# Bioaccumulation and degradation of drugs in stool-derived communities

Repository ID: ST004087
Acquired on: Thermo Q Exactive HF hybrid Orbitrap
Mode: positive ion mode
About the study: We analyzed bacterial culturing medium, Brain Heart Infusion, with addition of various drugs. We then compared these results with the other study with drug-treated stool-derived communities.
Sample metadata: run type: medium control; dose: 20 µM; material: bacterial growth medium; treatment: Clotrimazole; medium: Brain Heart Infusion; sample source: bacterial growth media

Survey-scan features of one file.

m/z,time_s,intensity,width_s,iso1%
119.090,30,5.1e5,7,-
442.984,30,5.1e5,3,-
197.001,30,4.7e6,2,-
301.176,30,1.8e6,2,-
155.974,30,1.8e6,2,-
253.155,30,1.2e6,3,-
340.223,30,1.1e6,2,-
303.043,30,1.1e6,2,-
199.001,30,1.1e6,3,-
196.097,30,8.3e5,9,-
216.159,30,8.2e5,2,-
214.107,30,6.0e5,5,-
407.947,30,6.0e5,3,-
173.985,30,5.6e5,2,-
214.144,30,5.4e5,4,-
338.342,30,4.6e5,6,-
303.191,30,3.7e5,2,-
195.006,30,3.2e5,2,-
115.087,30,3.2e5,7,-
96.045,30,4.7e6,2,-
209.129,30,9.5e5,9,-
264.160,30,7.3e5,3,-
262.107,30,3.8e5,3,-
124.087,31,3.4e6,12,-
164.071,31,2.8e6,4,10
185.129,31,1.7e6,5,-
120.081,31,1.4e6,14,-
126.091,31,6.9e5,7,-
137.000,31,3.6e5,5,-
228.008,31,3.3e5,7,-
86.097,31,4.6e6,15,-
90.055,31,3.2e6,18,-
144.102,31,2.1e6,5,-
121.076,31,1.9e6,5,-
271.202,31,1.9e6,3,-
111.020,31,1.7e6,4,-
166.097,31,1.3e6,3,-
172.097,31,1.1e6,5,-
158.118,31,9.8e5,9,-
287.160,31,7.0e5,4,-
112.018,31,6.8e5,4,-
326.208,31,5.7e5,3,-
267.134,31,5.6e5,4,-
289.176,31,5.4e5,3,-
215.139,31,5.3e5,7,-
207.124,31,4.7e5,5,-
163.070,31,3.9e5,5,-
258.134,31,3.5e5,3,-
182.976,31,3.4e5,3,-
257.186,32,3.8e6,3,13
356.255,32,3.3e6,3,20
155.082,32,1.6e6,4,-
239.139,32,1.3e6,3,-
275.139,32,1.2e6,5,-
89.507,32,1.0e6,5,-
390.239,32,8.0e5,3,-
212.128,32,6.1e5,4,-
226.107,32,5.8e5,3,-
70.066,32,4.8e5,9,-
324.192,32,4.5e5,3,-
335.197,32,3.7e5,3,-
368.091,32,3.4e5,2,-
137.071,32,3.4e5,7,-
169.097,32,2.7e6,3,-
188.128,32,1.8e6,3,-
285.144,32,1.8e6,4,-
236.128,32,1.7e6,4,15
112.076,32,1.6e6,4,-
98.060,32,1.3e6,5,-
398.229,32,1.0e6,2,-
110.522,32,1.0e6,4,-
312.064,32,8.3e5,2,-
225.123,32,7.5e5,4,-
291.170,32,7.1e5,3,-
211.108,32,7.1e5,4,-
343.223,32,6.7e5,2,-
299.160,32,6.7e5,3,-
279.170,32,5.9e5,3,-
273.145,32,5.9e5,3,-
200.092,32,5.6e5,5,-
265.155,32,5.1e5,2,-
303.010,32,4.4e5,2,-
305.186,32,4.2e5,4,-
410.229,32,4.1e5,2,-
99.014,32,3.6e5,3,-
289.158,32,3.5e5,2,-
222.113,32,3.3e5,3,-
152.034,32,1.9e6,2,-
169.061,32,1.8e6,2,-
227.011,32,1.6e6,2,-
230.139,32,1.6e6,5,-
452.183,32,1.4e6,2,-
342.239,32,9.9e5,3,-
171.113,32,8.9e5,2,-
116.082,32,7.6e5,2,-
150.058,32,6.0e5,7,-
223.108,32,4.8e5,3,-
251.139,32,3.4e5,6,-
185.984,32,3.2e5,7,-
384.213,33,4.5e6,3,16
167.082,33,1.8e6,2,-
301.212,33,1.6e6,2,-
241.027,33,1.2e6,2,-
194.129,33,1.1e6,7,-
199.144,33,1.1e6,3,-
258.146,33,1.0e6,7,-
402.075,33,8.3e5,2,-
398.265,33,7.5e5,2,-
275.160,33,7.2e5,3,-
475.259,33,6.6e5,2,-
406.195,33,6.1e5,2,-
379.186,33,5.8e5,2,-
321.181,33,4.3e5,4,-
247.110,33,4.1e5,2,-
277.155,33,4.0e5,2,-
136.062,33,3.8e5,4,-
141.102,33,3.7e5,5,-
285.124,33,3.3e5,2,-
329.207,33,3.2e5,2,-
117.006,33,4.4e6,2,-
217.977,33,3.1e6,2,-
196.957,33,3.0e6,4,-
97.040,33,2.0e6,4,-
233.988,33,9.4e5,2,-
218.976,33,7.3e5,2,-
487.292,33,5.4e5,2,-
239.149,33,4.9e5,2,-
264.123,33,3.7e5,2,-
147.007,33,3.8e6,2,-
176.951,33,1.2e6,3,-
439.062,33,1.1e6,1,-
185.074,33,6.8e5,3,-
80.027,34,4.1e6,1,-
135.499,34,3.9e6,4,-
134.956,34,1.7e6,11,-
178.090,34,4.4e6,3,-
365.903,34,3.8e6,2,-
175.983,34,3.4e6,4,-
319.186,34,2.4e6,5,-
223.968,34,1.8e6,2,-
212.092,34,1.8e6,4,-
278.015,34,1.4e6,1,-
111.056,34,9.5e5,3,-
157.001,35,3.0e6,2,-
145.489,35,2.0e6,1,-
157.023,35,1.6e6,2,-
402.890,35,3.4e6,5,-
165.501,35,2.3e6,6,-
143.990,35,2.2e6,4,-
158.063,35,2.1e6,4,-
260.956,35,2.0e6,4,-
83.017,35,2.1e6,5,-
145.986,36,4.0e6,6,-
65.994,36,2.3e6,8,-
274.184,36,1.6e6,8,-
255.963,36,1.9e6,8,-
161.027,36,1.9e6,5,-
81.004,36,2.7e6,5,-
63.007,36,2.5e6,7,-
373.007,36,1.9e6,2,-
294.993,36,1.4e6,2,-
246.931,36,1.4e6,4,-
453.307,36,1.4e6,9,-
257.963,37,4.1e6,4,-
83.022,37,1.5e6,3,-
139.087,38,1.2e6,4,-
62.990,38,3.2e6,7,-
115.050,38,2.3e6,6,-
157.023,38,1.5e6,2,-
273.181,39,2.2e6,9,-
124.076,39,3.8e6,6,-
162.077,39,3.6e6,5,-
146.060,39,3.0e6,4,-
204.123,39,2.9e6,3,-
160.097,39,2.7e6,3,-
194.154,39,2.5e6,71,-
186.113,39,1.1e6,3,-
168.102,39,1.0e6,4,-
292.104,39,9.5e5,5,-
305.171,40,4.1e6,7,-
259.165,40,1.9e6,10,-
324.876,40,1.6e6,3,-
120.066,40,9.4e5,5,-
138.091,40,4.3e6,9,-
154.086,40,4.2e6,8,-
339.137,40,2.9e6,4,-
186.076,40,2.2e6,3,-
96.048,40,1.2e6,3,-
188.092,41,1.5e6,6,-
301.118,41,1.1e6,4,-
361.048,41,8.1e5,2,-
278.081,41,5.7e5,4,-
149.071,42,3.3e6,4,-
108.045,42,1.7e6,4,-
229.155,42,1.5e6,8,-
204.087,42,1.5e6,2,-
421.244,42,1.4e6,3,-
135.055,42,1.0e6,2,-
233.096,42,8.2e5,4,-
288.134,42,6.1e5,6,-
